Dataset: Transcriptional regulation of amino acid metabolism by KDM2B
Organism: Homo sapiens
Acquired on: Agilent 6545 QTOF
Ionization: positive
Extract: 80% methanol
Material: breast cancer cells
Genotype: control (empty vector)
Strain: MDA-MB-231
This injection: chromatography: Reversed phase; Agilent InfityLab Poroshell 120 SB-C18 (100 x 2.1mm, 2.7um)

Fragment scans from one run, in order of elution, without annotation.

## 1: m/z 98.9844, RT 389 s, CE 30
98.9845/1.000,71.0499/0.028,55.0552/0.011,72.0707/0.011,83.0862/0.010
81.0707/0.009,58.0295/0.009,70.0662/0.007,96.9341/0.006,80.0700/0.006

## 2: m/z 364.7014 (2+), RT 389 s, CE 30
116.0709/1.000,70.0662/0.505,613.3279/0.413,541.3459/0.232,284.1691/0.182
240.6531/0.174,631.3502/0.167,120.0815/0.165,614.3369/0.160,271.1789/0.151
316.1741/0.147,307.1734/0.127,470.3109/0.120,293.1746/0.114,498.3075/0.099
71.2885/0.091,542.3528/0.091,284.6705/0.081,84.0813/0.068,152.0572/0.064
351.2383/0.060,235.6593/0.060,76.0225/0.059,132.1019/0.058,156.0668/0.057
233.0596/0.047,632.3405/0.046,293.6751/0.046

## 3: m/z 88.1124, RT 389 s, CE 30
70.0657/1.000,72.9988/0.089,56.0503/0.038

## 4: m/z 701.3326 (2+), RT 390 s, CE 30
585.2974/1.000,133.0602/0.904,1170.5229/0.778,813.4066/0.746,985.4692/0.595
1142.5524/0.433,1171.5471/0.421,232.1281/0.377,698.3781/0.374,1042.4999/0.296
186.0870/0.269,870.4427/0.252,1143.5320/0.252,814.4258/0.248,586.3043/0.224
173.0553/0.185,215.1026/0.179,986.4581/0.170,407.2061/0.159,101.0719/0.145
1241.6139/0.130,1059.5125/0.122,470.2721/0.119,699.3915/0.117,1043.4730/0.117
270.1916/0.117,253.1640/0.112,568.2711/0.110

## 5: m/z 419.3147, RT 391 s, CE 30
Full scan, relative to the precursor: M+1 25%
71.0863/1.000,149.0232/0.794,85.1018/0.542,57.0709/0.449,167.0352/0.038
150.0273/0.037,72.0899/0.033

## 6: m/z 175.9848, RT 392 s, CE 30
88.0222/1.000,130.0326/0.924,114.9570/0.280,117.9800/0.226,115.9643/0.171
116.9717/0.112,132.9673/0.098,143.9590/0.062,161.0089/0.060,161.9692/0.058
131.0361/0.051,84.9605/0.043,74.9384/0.038

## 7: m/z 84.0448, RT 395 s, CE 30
84.0447/1.000,56.0503/0.220,55.0552/0.042,71.9531/0.011

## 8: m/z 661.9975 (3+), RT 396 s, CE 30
165.1035/1.000,216.1361/0.953,276.1346/0.664,248.1620/0.351,240.1345/0.328
259.1082/0.285,317.1794/0.272,239.1493/0.251,996.4360/0.236,687.1007/0.220
1203.8258/0.209,435.5383/0.205,361.1516/0.201,513.7218/0.191,308.2433/0.186
298.2921/0.184,164.1074/0.182,137.1025/0.176

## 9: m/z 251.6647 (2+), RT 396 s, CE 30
86.0970/1.000,129.1023/0.706,206.1181/0.301,84.0812/0.263,389.2365/0.212
98.9845/0.175,192.1017/0.094,242.1862/0.094,261.1456/0.071,148.0599/0.066
146.0975/0.047,197.1648/0.046,87.1006/0.045,390.2430/0.044,130.0495/0.039
97.1017/0.037,101.1075/0.036,225.1606/0.035,217.1062/0.034,71.6726/0.033
69.0707/0.031

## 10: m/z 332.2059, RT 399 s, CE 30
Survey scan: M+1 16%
177.0685/1.000,287.0819/0.458,117.0736/0.273,135.0835/0.140,131.0884/0.137
75.0270/0.122,93.0378/0.119,95.0161/0.114,58.0660/0.095,77.0064/0.078
119.0520/0.072,140.1441/0.071,145.1044/0.066,98.9845/0.064,57.0709/0.062
169.0871/0.057,71.0863/0.051,299.2767/0.050,58.9956/0.047,61.0112/0.041
113.0785/0.039,133.0676/0.038,178.0718/0.037,97.0482/0.036,115.0577/0.036
111.0211/0.036,88.0763/0.035,81.0707/0.035

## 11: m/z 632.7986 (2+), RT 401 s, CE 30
479.2390/1.000,120.0813/0.855,629.2909/0.828,886.4069/0.771,280.1288/0.631
263.1017/0.555,246.0766/0.437,550.7507/0.420,429.7094/0.409,985.4598/0.397
957.4636/0.383,166.0871/0.351,493.2401/0.322,88.0402/0.313,443.7033/0.307
858.3997/0.301,470.7271/0.295,221.0924/0.287,887.4046/0.285,426.1912/0.260
484.7285/0.252,102.0552/0.247,514.2745/0.242,214.1185/0.240,315.1532/0.236
470.2334/0.233,550.2607/0.232,958.4760/0.223

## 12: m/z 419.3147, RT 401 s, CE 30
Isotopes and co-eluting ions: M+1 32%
71.0863/1.000,149.0232/0.826,85.1018/0.537,57.0710/0.455,72.0899/0.038
150.0273/0.034,167.0331/0.032

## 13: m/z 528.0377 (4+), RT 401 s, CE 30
792.4512/1.000,731.4134/0.797,479.2588/0.697,592.3286/0.679,759.4149/0.679
470.2527/0.640,691.4084/0.632,470.7560/0.537,428.7394/0.526,199.1089/0.525
609.8253/0.486,262.1169/0.440,793.4465/0.419,181.0982/0.379,380.2046/0.372
171.1133/0.371,230.1512/0.363,460.2218/0.358,345.1744/0.348,538.8004/0.333
173.1287/0.309,646.3377/0.302,554.0755/0.300,552.8036/0.299,330.3540/0.293
349.7198/0.291,432.3830/0.270,186.4930/0.263

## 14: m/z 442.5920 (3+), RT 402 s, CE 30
442.5971/1.000,598.3360/0.494,175.1180/0.369,598.8364/0.355,562.8125/0.187
576.8368/0.165,576.3365/0.161,157.1335/0.131,585.8328/0.120,599.3365/0.108
585.3359/0.107,563.3184/0.106,338.2067/0.096,474.2339/0.088,587.3193/0.083
370.2301/0.083,112.0870/0.080,577.3300/0.076,540.3344/0.067,185.1285/0.061
1021.5569/0.059,338.5385/0.050,589.8208/0.048,370.7381/0.048,428.7563/0.048
387.1973/0.045,498.2863/0.044,498.7930/0.043

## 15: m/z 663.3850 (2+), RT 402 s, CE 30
654.3790/1.000,654.8718/0.722,175.1183/0.625,655.3812/0.301,645.8726/0.216
633.3722/0.212,642.3699/0.191,646.3713/0.185,1151.6445/0.170,633.8701/0.150
576.3386/0.135,1134.6436/0.121,624.8518/0.082,585.3360/0.081,645.3726/0.076
642.8763/0.072,576.8337/0.068,624.3632/0.062,1152.6327/0.062,646.8680/0.061
1053.6492/0.049,1135.6024/0.048,634.3661/0.046,497.8014/0.041,623.8752/0.040
639.8722/0.039,655.8707/0.037,639.3659/0.034

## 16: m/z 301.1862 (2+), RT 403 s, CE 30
86.0970/1.000,488.2802/0.477,375.1986/0.262,489.2867/0.122,417.2468/0.109
57.0709/0.106,71.0862/0.101,157.1336/0.099,271.1757/0.086,85.1015/0.078
288.2002/0.076,304.1627/0.065,117.0738/0.065,87.1006/0.051,75.0271/0.040
376.2006/0.039,77.0064/0.039,133.0866/0.038,185.1285/0.036,93.0376/0.036
357.1877/0.036,61.0112/0.033,89.0605/0.033

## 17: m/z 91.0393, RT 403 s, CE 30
72.0818/1.000,59.0309/0.270,73.0467/0.159,65.0395/0.132,77.0410/0.120
58.0345/0.061

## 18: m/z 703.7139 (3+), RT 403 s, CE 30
731.4141/1.000,792.4465/0.975,759.4163/0.920,732.4276/0.413,230.1512/0.368
363.1911/0.306,592.3286/0.293,414.7361/0.278,1152.6326/0.277,793.4677/0.274
199.1063/0.258,465.2634/0.255,470.2624/0.238,774.4414/0.215,366.2100/0.211
760.4083/0.208,1006.5660/0.204,929.5135/0.196,415.2413/0.196,1219.6276/0.195
861.4609/0.193,691.3912/0.193,171.1133/0.186,688.3665/0.184,891.5054/0.183
371.2057/0.181,593.3280/0.172,574.3322/0.169

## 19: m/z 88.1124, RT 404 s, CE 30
70.0657/1.000,72.9987/0.090,56.0504/0.042,69.0707/0.033

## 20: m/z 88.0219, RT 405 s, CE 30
70.0657/1.000,72.9987/0.104,69.0707/0.063,56.0504/0.043

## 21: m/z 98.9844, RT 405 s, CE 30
98.9845/1.000,71.0499/0.020,70.0657/0.012,55.0552/0.011,58.0660/0.009
56.0502/0.009,80.9739/0.008,83.0862/0.007,59.9385/0.006

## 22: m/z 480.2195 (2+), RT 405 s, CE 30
133.0613/1.000,87.0559/0.675,186.0879/0.604,159.0910/0.551,158.0928/0.502
247.1050/0.317,244.1079/0.312,71.5760/0.292,713.6579/0.260,230.0751/0.252
453.1412/0.222,130.0650/0.213,473.0117/0.212,160.0949/0.211,380.6903/0.207
300.1577/0.206,347.3132/0.200,239.7045/0.189,159.4418/0.188,69.5441/0.172

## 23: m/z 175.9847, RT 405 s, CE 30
88.0222/1.000,130.0327/0.870,114.9571/0.309,117.9801/0.255,115.9644/0.151
116.9718/0.131,132.9671/0.103,161.9692/0.071,161.0090/0.066,131.0363/0.059
84.9603/0.047,143.9591/0.042,74.9385/0.037,133.9745/0.031,89.0258/0.031
98.9602/0.031,134.0970/0.030

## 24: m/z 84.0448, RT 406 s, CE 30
84.0455/1.000,56.0503/0.218,55.0552/0.045,56.9656/0.008,71.9525/0.008

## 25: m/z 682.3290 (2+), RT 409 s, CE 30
129.1023/1.000,1009.4319/0.567,835.3611/0.203,1122.5210/0.201,1010.4374/0.182
922.3889/0.119,337.2252/0.117,1123.5151/0.112,242.1509/0.092,355.2356/0.088
836.3687/0.073,1011.4298/0.059,278.1299/0.057,197.1647/0.056,130.1058/0.050
171.1133/0.043,818.3308/0.041,923.3890/0.041,906.4084/0.039,508.2226/0.037
991.4134/0.035,311.1744/0.034

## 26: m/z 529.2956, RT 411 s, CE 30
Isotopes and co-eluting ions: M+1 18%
529.2961/1.000,413.2895/0.661,160.0599/0.487,370.2423/0.141,414.2880/0.091
89.0605/0.039,292.1347/0.038,151.0733/0.033,215.1684/0.032

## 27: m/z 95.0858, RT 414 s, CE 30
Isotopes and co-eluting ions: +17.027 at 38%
95.0862/1.000,67.0552/0.775,55.0552/0.161,93.0708/0.111,62.9903/0.062
65.0395/0.061,68.0504/0.060

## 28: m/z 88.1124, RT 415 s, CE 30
70.0657/1.000,72.9988/0.094,56.0502/0.048,72.0452/0.036,69.0707/0.030

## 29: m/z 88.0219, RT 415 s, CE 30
70.0657/1.000,72.9987/0.084,69.0708/0.055,56.0502/0.039

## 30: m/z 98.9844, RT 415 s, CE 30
98.9845/1.000,71.0499/0.024,55.0552/0.016,81.0707/0.011,70.0657/0.010
83.0862/0.008,58.0660/0.006

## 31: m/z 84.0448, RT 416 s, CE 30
84.0447/1.000,56.0503/0.204,55.0552/0.045,71.9525/0.014

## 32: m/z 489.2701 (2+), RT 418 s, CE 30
407.7373/1.000,489.2763/0.824,86.0971/0.620,159.0908/0.471,372.7094/0.386
408.2369/0.358,299.6945/0.327,744.4170/0.295,70.0657/0.256,381.2263/0.227
647.3521/0.189,189.1072/0.161,291.1804/0.149,847.4380/0.148,373.2081/0.145
71.7618/0.140,581.3407/0.128,400.2056/0.112,216.1145/0.107,261.4340/0.105
340.0025/0.100,300.1922/0.098,79.6800/0.097,232.2216/0.089,73.7036/0.089

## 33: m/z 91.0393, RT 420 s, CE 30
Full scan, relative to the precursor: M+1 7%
72.0816/1.000,59.0307/0.344,73.0461/0.158,65.0395/0.130,77.0410/0.125
70.0662/0.122

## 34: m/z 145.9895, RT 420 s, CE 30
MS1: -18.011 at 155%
70.8204/1.000,119.5328/0.732,143.0477/0.595,102.8658/0.543,57.3999/0.492

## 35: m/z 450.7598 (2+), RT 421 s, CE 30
86.0970/1.000,72.0818/0.962,129.1024/0.529,215.1020/0.229,187.1081/0.199
275.1720/0.195,200.1383/0.182,169.0976/0.168,460.2521/0.144,147.0755/0.130
573.3284/0.104,199.1809/0.094,136.0760/0.091,228.1346/0.082,314.1844/0.079
297.1569/0.077,84.0813/0.074,299.1736/0.074,346.2047/0.072,130.0495/0.071
276.1739/0.060,229.1182/0.060,186.0879/0.060,328.1837/0.059,801.4344/0.057
341.2188/0.055,412.2561/0.053,201.1226/0.048

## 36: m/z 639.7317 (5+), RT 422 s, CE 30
618.3412/1.000,731.4114/0.812,400.1438/0.619,703.4357/0.543,732.4274/0.375
507.2892/0.357,235.1180/0.351,942.4680/0.329,604.8143/0.286,531.2997/0.277
619.3331/0.253,599.2802/0.249,600.3251/0.238,231.1245/0.233,590.3373/0.230
824.8975/0.210,704.4357/0.210,300.6662/0.207,506.9534/0.205,816.4245/0.200
965.5220/0.187,717.8347/0.172,718.3457/0.172,528.2465/0.166,708.8182/0.163
483.2741/0.161,774.4003/0.158,1434.6744/0.157

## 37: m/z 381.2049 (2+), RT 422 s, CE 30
129.1024/1.000,175.0716/0.600,90.0557/0.579,72.0819/0.391,88.0402/0.388
354.8374/0.357,84.0813/0.306,130.0495/0.302,201.0875/0.287,71.0863/0.254
203.0654/0.241,102.0553/0.223,117.0738/0.195,57.0709/0.185,228.1706/0.173
86.0970/0.169,460.2781/0.162,242.1875/0.157,159.1120/0.141,341.2547/0.137
75.0265/0.129,336.8258/0.120,157.0609/0.117,322.8147/0.117,60.0452/0.110
340.8186/0.105,70.0662/0.095,115.0507/0.091

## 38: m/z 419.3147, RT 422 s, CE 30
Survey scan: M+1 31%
71.0863/1.000,149.0232/0.757,85.1018/0.554,57.0710/0.459,86.0970/0.038
150.0273/0.037,167.0331/0.034

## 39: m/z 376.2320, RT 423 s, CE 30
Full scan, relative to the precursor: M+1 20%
71.2897/1.000,186.5800/0.504,88.0763/0.437,51.4239/0.421,63.2419/0.386
58.0660/0.374,62.4495/0.367

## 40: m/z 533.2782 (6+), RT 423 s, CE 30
731.4320/1.000,256.1743/0.958,2565.8672/0.798,612.7925/0.750,625.2963/0.741
373.1943/0.666

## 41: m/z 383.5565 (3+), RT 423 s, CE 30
86.0971/1.000,129.1023/0.533,707.3586/0.375,570.2938/0.214,354.1848/0.212
708.3534/0.172,231.1246/0.120,571.3026/0.116,423.2359/0.112,199.1809/0.109
765.2241/0.095,110.0720/0.093,280.6502/0.093,230.1281/0.085,571.9896/0.082
461.7520/0.071,209.4966/0.069,134.8974/0.069,81.0659/0.069,110.4530/0.068
146.2601/0.066

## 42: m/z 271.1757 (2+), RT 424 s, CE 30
70.0657/1.000,387.2699/0.684,127.0869/0.560,242.6669/0.352,274.1865/0.283
388.2764/0.201,167.1069/0.148,155.0822/0.139,288.2062/0.114,111.0444/0.109
239.1493/0.087,70.7532/0.085,186.1240/0.079,57.0705/0.078,255.1238/0.078
243.1665/0.075,484.3239/0.071,169.1351/0.066,259.8734/0.063,479.1594/0.061
256.1783/0.060,79.0383/0.057,209.1174/0.056,52.9875/0.055,186.6259/0.054
219.1042/0.054,78.4894/0.054,299.1049/0.053

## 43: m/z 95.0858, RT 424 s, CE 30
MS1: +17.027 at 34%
95.0862/1.000,67.0551/0.660,55.0556/0.128,93.0708/0.105,53.0394/0.082

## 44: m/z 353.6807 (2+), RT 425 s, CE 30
245.1128/1.000,170.0609/0.844,159.0910/0.481,70.0656/0.349,129.1024/0.303
132.0800/0.259,171.0624/0.083,246.1169/0.077,144.0804/0.074,84.0813/0.067
130.0650/0.055,276.1739/0.055,373.2081/0.052,102.0553/0.045,120.0813/0.043
302.1453/0.041,148.0616/0.041,97.7355/0.037,345.1684/0.036,163.1979/0.033
50.6480/0.032,169.8655/0.030

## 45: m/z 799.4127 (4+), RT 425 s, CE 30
731.4124/1.000,400.1450/0.712,703.4260/0.491,732.4274/0.423,660.3541/0.310
942.4680/0.302,483.2741/0.282,604.8143/0.273,605.3225/0.269,528.2465/0.252
235.1180/0.244,547.7959/0.241,618.3403/0.227,841.4100/0.223,930.4548/0.221
312.1920/0.213,253.0914/0.202,824.9199/0.197,669.3616/0.192,965.5221/0.191
795.9110/0.186,669.8710/0.180,668.8691/0.177,226.1184/0.174,930.9665/0.173
1434.6744/0.173,982.0355/0.165,704.4357/0.161

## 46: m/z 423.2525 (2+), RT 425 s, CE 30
418.2188/1.000,70.0657/0.925,84.0814/0.645,130.0860/0.627,147.1124/0.625
129.1023/0.569,244.1435/0.451,628.3621/0.376,300.6861/0.367,600.3672/0.304
218.1507/0.299,671.4032/0.275,419.2182/0.231,120.0813/0.201,699.4092/0.184
423.2524/0.178,629.3499/0.147,287.1511/0.145,200.1389/0.124,304.1778/0.102
717.3974/0.098,660.9986/0.097,336.7086/0.097,64.7257/0.089,86.0970/0.085
70.9042/0.085,84.4599/0.083,114.5677/0.081

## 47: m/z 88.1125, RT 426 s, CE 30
70.0662/1.000,72.9988/0.071,56.0507/0.040,69.0707/0.031

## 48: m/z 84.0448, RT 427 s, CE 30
84.0447/1.000,56.0503/0.228,55.0552/0.053,71.9525/0.012,56.9656/0.009
73.9883/0.007

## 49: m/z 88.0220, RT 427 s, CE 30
70.0662/1.000,72.9987/0.077,69.0706/0.064,56.0506/0.039

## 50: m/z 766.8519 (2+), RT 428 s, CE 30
133.0603/1.000,716.3461/0.944,944.4601/0.681,1116.4733/0.497,829.4161/0.472
686.2856/0.469,232.1282/0.435,914.4106/0.434,1301.5701/0.425,186.0883/0.400
1273.5580/0.377,717.3502/0.317,288.0810/0.299,1173.5110/0.292,557.7427/0.261
1302.5682/0.260,558.2428/0.251,687.2886/0.247,1272.5116/0.245,945.4390/0.244
1274.5375/0.244,1271.5219/0.239,915.4041/0.235,471.7263/0.233,173.0552/0.229
799.3725/0.220,1117.4927/0.217,1086.4445/0.205

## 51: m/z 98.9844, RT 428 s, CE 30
98.9845/1.000,71.0499/0.018,55.0552/0.016,83.0862/0.011,69.0342/0.010
81.0707/0.008,56.0502/0.007
